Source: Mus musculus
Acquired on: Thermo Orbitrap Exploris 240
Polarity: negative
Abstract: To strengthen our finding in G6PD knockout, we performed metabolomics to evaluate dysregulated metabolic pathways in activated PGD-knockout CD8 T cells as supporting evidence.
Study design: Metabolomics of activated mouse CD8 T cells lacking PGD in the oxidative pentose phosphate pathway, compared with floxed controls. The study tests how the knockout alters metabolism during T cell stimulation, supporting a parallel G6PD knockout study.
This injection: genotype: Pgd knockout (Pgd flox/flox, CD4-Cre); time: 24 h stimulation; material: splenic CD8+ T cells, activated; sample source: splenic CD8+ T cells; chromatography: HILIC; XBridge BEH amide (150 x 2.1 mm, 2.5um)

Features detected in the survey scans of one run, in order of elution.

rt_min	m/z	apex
7.45	100.986	3.4e4
7.45	204.913	3.3e4
7.48	94.981	6.8e5
7.48	172.958	2.2e5
7.48	119.017	1.9e5
7.48	177.040	1.4e5
7.48	114.936	1.0e5
7.48	196.994	9.9e4
7.48	85.029	6.7e4
7.48	246.898	5.0e4
7.48	242.967	4.9e4
7.48	154.947	4.2e4
7.48	74.962	4.2e4
7.51	225.796	3.0e5
7.51	76.970	6.8e4
7.51	239.060	3.7e4
7.53	223.798	5.4e5
7.53	221.801	3.6e5
7.53	194.906	1.8e5
7.53	216.830	1.0e5
7.56	112.986	3.4e5
7.56	227.794	5.8e4
7.56	288.109	4.1e4
7.58	324.086	1.7e5
7.58	272.954	5.8e4
7.58	348.128	5.2e4
7.58	274.951	3.4e4
7.61	214.833	3.3e5
7.61	532.107	5.3e4
7.61	116.935	4.6e4
7.63	214.995	3.1e5
7.63	212.835	2.8e5
7.63	193.013	2.6e5
7.63	127.001	1.9e5
7.63	89.022	1.9e5
7.63	179.019	1.5e5
7.63	395.020	9.6e4
7.63	239.040	8.0e4
7.63	227.691	6.7e4
7.63	154.963	3.6e4
7.63	397.017	3.4e4
7.63	276.970	3.3e4
7.66	337.063	2.4e5
7.66	97.004	2.3e5
7.66	75.009	1.1e5
7.66	73.030	1.1e5
7.66	114.031	8.7e4
7.66	315.081	7.7e4
7.66	359.043	6.5e4
7.66	219.011	6.5e4
7.66	351.056	5.9e4
7.66	149.046	4.6e4
7.66	187.839	4.6e4
7.66	381.025	4.3e4
7.66	236.977	4.2e4
7.66	299.012	4.1e4
7.66	140.010	3.9e4
7.66	296.999	3.6e4
7.66	242.014	3.4e4
7.66	225.024	3.4e4
7.68	284.983	6.7e4
7.68	158.034	3.6e4
7.68	261.022	3.5e4
7.68	269.050	3.3e4
7.70	71.014	1.1e5
7.70	245.043	5.8e4
7.70	181.072	4.4e4
7.70	189.838	3.9e4
7.70	240.036	3.7e4
7.73	114.936	1.1e5
7.73	275.058	4.5e4
7.73	247.063	3.4e4
7.75	236.953	4.8e4
7.75	119.947	4.5e4
7.78	116.929	2.0e5
7.78	187.048	1.3e5
7.78	115.021	4.5e4
7.78	159.066	3.9e4
7.78	202.987	3.5e4
7.80	89.941	9.1e4
7.80	116.973	7.0e4
7.82	217.052	2.2e5
7.82	204.971	5.8e4
7.82	178.874	4.6e4
7.85	84.991	7.2e4
7.85	353.096	4.3e4
7.85	180.872	4.2e4
7.87	201.038	2.0e5
7.87	159.023	8.6e4
7.87	118.952	3.5e4
7.89	117.056	4.5e4
7.92	228.932	8.6e4
7.92	216.056	5.1e4
7.92	171.028	4.5e4
7.92	162.960	4.0e4
7.92	270.942	3.9e4
7.94	114.936	9.2e4
7.96	248.973	3.3e5
7.96	188.939	1.3e5
7.96	157.012	1.2e5
7.96	246.898	6.1e4
7.96	294.904	4.9e4
7.96	328.151	4.9e4
7.96	231.028	4.1e4
7.96	256.927	3.7e4
7.99	121.051	1.2e5
7.99	180.926	7.9e4
7.99	190.955	7.8e4
7.99	204.913	5.4e4
7.99	244.968	4.5e4
7.99	223.046	3.6e4
8.01	243.968	4.7e5
8.01	251.059	1.3e5
8.01	86.000	9.7e4
8.01	275.856	5.8e4
8.01	220.976	4.3e4
8.01	144.976	4.1e4
8.03	91.004	5.5e5
8.03	171.947	1.8e5
8.03	167.056	8.7e4
8.03	118.005	7.5e4
8.05	140.986	7.3e4
8.05	90.029	4.7e4
8.05	162.042	3.7e4
8.05	115.004	3.4e4
8.05	341.035	3.3e4
8.07	227.694	2.6e5
8.07	71.014	2.0e5
8.07	307.121	8.5e4
8.07	188.950	5.3e4
8.07	155.010	3.6e4
8.07	283.068	3.5e4
8.09	218.072	4.8e5
8.09	129.017	1.0e5
8.09	102.957	6.4e4
8.09	146.908	6.1e4
8.09	431.042	6.1e4
8.09	217.012	3.6e4
8.10	115.021	1.2e5
8.10	201.054	5.4e4
8.10	211.082	4.1e4
8.10	287.036	3.8e4
8.12	89.028	2.4e5
8.12	293.034	1.1e5
8.12	136.863	9.6e4
8.12	307.100	7.9e4
8.12	330.037	5.1e4
8.12	277.854	5.1e4
8.12	266.890	5.0e4
8.12	479.048	4.4e4
8.12	187.033	4.2e4
8.12	197.004	4.0e4
8.12	329.094	3.8e4
8.12	453.024	3.7e4
8.14	112.986	7.7e5
8.14	91.004	7.2e5
8.14	218.103	4.3e5
8.14	227.691	3.1e5
8.14	355.072	2.6e5
8.14	270.976	1.7e5
8.14	188.052	1.1e5
8.14	176.002	1.1e5
8.14	395.065	6.5e4
8.14	89.005	5.2e4
8.14	269.979	5.0e4
8.14	89.036	4.6e4
8.14	186.051	4.1e4
8.14	139.897	4.0e4
8.14	371.046	3.5e4
8.14	89.045	3.3e4
8.16	202.079	4.0e5
8.16	157.012	1.7e5
8.16	298.990	1.0e5
8.16	409.060	7.4e4
8.16	423.060	6.8e4
8.16	222.012	6.5e4
8.16	91.939	5.6e4
8.16	217.035	4.6e4
8.16	411.056	3.4e4
8.16	498.137	3.3e4
8.17	201.038	5.2e5
8.17	71.014	2.3e5
8.17	235.045	2.0e5
8.17	331.033	1.8e5
8.17	441.071	1.3e5
8.17	180.042	8.2e4
8.17	129.031	6.7e4
8.17	707.183	5.8e4
8.17	211.009	5.4e4
8.17	313.023	5.3e4
8.17	86.025	5.3e4
8.17	114.025	4.6e4
8.17	268.888	4.3e4
8.17	218.982	3.8e4
8.19	685.201	5.5e5
8.19	87.009	4.2e5
8.19	177.957	2.6e5
8.19	308.111	1.2e5
8.19	179.056	1.1e5
8.19	725.194	6.1e4
8.19	287.990	6.0e4
8.19	423.122	5.3e4
8.19	100.934	5.2e4
8.19	389.056	5.1e4
8.19	234.049	5.1e4
8.19	729.165	4.4e4
8.19	708.186	4.2e4
8.19	235.072	3.9e4
8.21	229.135	5.8e5
8.21	373.083	4.7e5
8.21	379.096	3.0e5
8.21	179.955	1.3e5
8.21	192.998	1.1e5
8.21	174.956	9.5e4
8.21	89.031	6.9e4
8.21	188.093	6.6e4
8.21	356.075	6.1e4
8.21	369.067	5.4e4
8.21	89.014	4.8e4
8.21	273.066	4.6e4
8.21	165.023	4.4e4
8.21	76.779	4.4e4
8.21	669.086	4.0e4
8.21	747.177	3.8e4
8.21	315.096	3.7e4
8.21	72.993	3.6e4
8.22	273.125	1.7e5
8.22	263.094	1.4e5
8.22	142.051	1.3e5
8.22	163.018	1.1e5
8.22	287.058	1.0e5
8.22	703.212	1.0e5
8.22	463.115	5.4e4
8.22	205.053	4.9e4
8.22	201.088	4.6e4
8.22	262.098	4.4e4
8.22	147.066	3.7e4
8.22	190.072	3.6e4
8.24	316.121	5.2e5
8.24	227.694	2.1e5
8.24	130.051	1.7e5
8.24	570.213	1.4e5
8.24	134.866	1.3e5
8.24	116.035	9.5e4
8.24	552.202	8.3e4
8.24	217.108	7.5e4
8.24	667.191	4.0e4
8.24	290.100	3.4e4
8.26	103.040	6.4e5
8.26	201.058	3.6e5
8.26	243.081	2.1e5
8.26	315.125	1.2e5
8.26	188.972	7.4e4
8.26	399.058	4.1e4
8.26	133.051	4.0e4
8.26	276.062	3.9e4
8.27	200.061	9.2e4
8.27	435.197	4.1e4
8.27	219.101	4.0e4
8.29	254.080	4.4e5
8.29	509.146	1.2e5
8.29	318.029	8.9e4
8.29	286.091	8.0e4
8.29	235.119	5.9e4
8.29	168.948	3.4e4
8.31	151.026	3.7e5
8.31	281.099	2.2e5
8.31	322.077	1.2e5
8.31	271.070	9.1e4
8.31	445.199	3.8e4
8.33	88.041	4.2e5
8.33	73.030	1.1e5
8.33	218.109	6.3e4
8.33	240.085	3.9e4
8.33	326.018	3.8e4
8.33	164.067	3.5e4
8.33	146.082	3.4e4
8.34	165.075	6.0e5
8.34	125.900	4.8e5
8.34	225.065	8.4e4
8.34	194.046	8.3e4
8.34	150.023	4.5e4
8.34	300.107	4.4e4
8.34	182.964	4.0e4
8.34	268.997	3.9e4
8.36	127.001	4.2e5
8.36	370.135	2.3e5
8.36	114.936	6.3e4
8.38	216.088	4.0e5
8.38	232.059	8.7e4
8.38	285.086	6.8e4
8.38	173.008	6.3e4
8.38	248.925	4.6e4
8.38	307.068	4.1e4
8.38	261.041	3.8e4
8.40	125.900	6.3e5
8.40	119.035	3.9e5
8.40	204.064	7.8e4
8.40	340.032	4.2e4
8.44	134.865	6.2e5
8.44	94.981	4.3e5
8.44	246.075	1.1e5
8.46	132.868	6.1e5
8.48	136.007	1.7e5
8.50	123.902	7.1e5
8.50	130.087	8.4e4
8.50	187.010	7.7e4
8.50	157.872	3.5e4
8.50	149.046	3.4e4
8.52	155.874	7.9e4
8.52	222.030	3.6e4
8.54	196.073	2.5e5
8.54	160.062	2.4e5
8.54	196.994	7.6e4
8.56	132.868	7.7e5
8.56	144.067	2.1e5
8.59	174.828	6.1e5
8.59	134.895	3.3e5
8.59	98.967	2.9e5
8.59	92.928	2.6e5
8.59	146.046	1.8e5
8.59	94.925	1.8e5
8.59	176.826	1.0e5
8.59	136.892	9.9e4
8.59	215.033	6.7e4
8.59	116.973	4.2e4
8.59	250.982	3.4e4
8.61	142.051	9.5e4
8.63	102.020	4.4e5
8.63	116.035	6.3e4
8.67	144.030	1.3e5
8.69	89.025	1.5e5
8.71	136.863	2.6e5
8.71	198.075	6.4e4
8.71	126.020	5.9e4
8.71	74.025	4.9e4
8.73	188.939	1.5e5
8.73	181.009	7.2e4
8.73	228.932	5.7e4
8.73	204.913	5.3e4
8.73	270.943	4.0e4
8.73	246.981	4.0e4
8.75	99.006	1.9e5
8.75	172.958	1.6e5
8.75	204.971	8.3e4
8.75	283.164	4.6e4
8.77	182.032	8.2e4
8.79	255.982	8.5e4
8.79	242.078	4.5e4
8.81	232.020	1.7e5
8.81	190.010	7.5e4
8.81	323.024	6.8e4
8.82	123.902	6.7e5
8.82	75.009	2.0e5
8.82	190.037	9.4e4
8.82	187.042	3.9e4
8.84	306.049	1.2e5
8.84	382.116	5.6e4
8.84	163.061	3.8e4
8.86	185.994	2.1e5
8.86	136.863	2.1e5
8.86	227.690	1.5e5
8.86	263.899	8.8e4
8.86	261.902	8.8e4
8.86	337.019	8.7e4
8.86	281.112	8.3e4
8.86	488.043	6.5e4
8.86	417.150	5.6e4
8.86	575.092	4.5e4
8.86	164.012	4.3e4
8.86	320.044	4.0e4
8.86	128.049	4.0e4
8.86	134.895	3.9e4
8.86	265.897	3.8e4
8.86	138.860	3.7e4
8.86	211.001	3.5e4
8.86	128.073	3.5e4
8.87	121.030	5.1e5
8.87	295.034	3.0e5
8.87	202.079	2.8e5
8.87	315.050	5.5e4
8.87	311.044	4.8e4
8.87	131.084	3.9e4
8.89	89.025	1.3e5
8.89	225.934	9.2e4
8.89	216.968	6.2e4
8.89	424.066	5.9e4
8.89	316.865	4.0e4
8.89	314.867	3.7e4
8.90	164.072	7.5e5
8.90	227.961	4.0e5
8.90	685.201	3.7e5
8.90	227.693	2.2e5
8.90	732.134	9.2e4
8.90	667.191	6.9e4
8.90	408.089	6.3e4
8.90	228.961	4.9e4
8.92	581.109	2.8e5
8.92	509.146	1.5e5
8.92	597.084	7.9e4
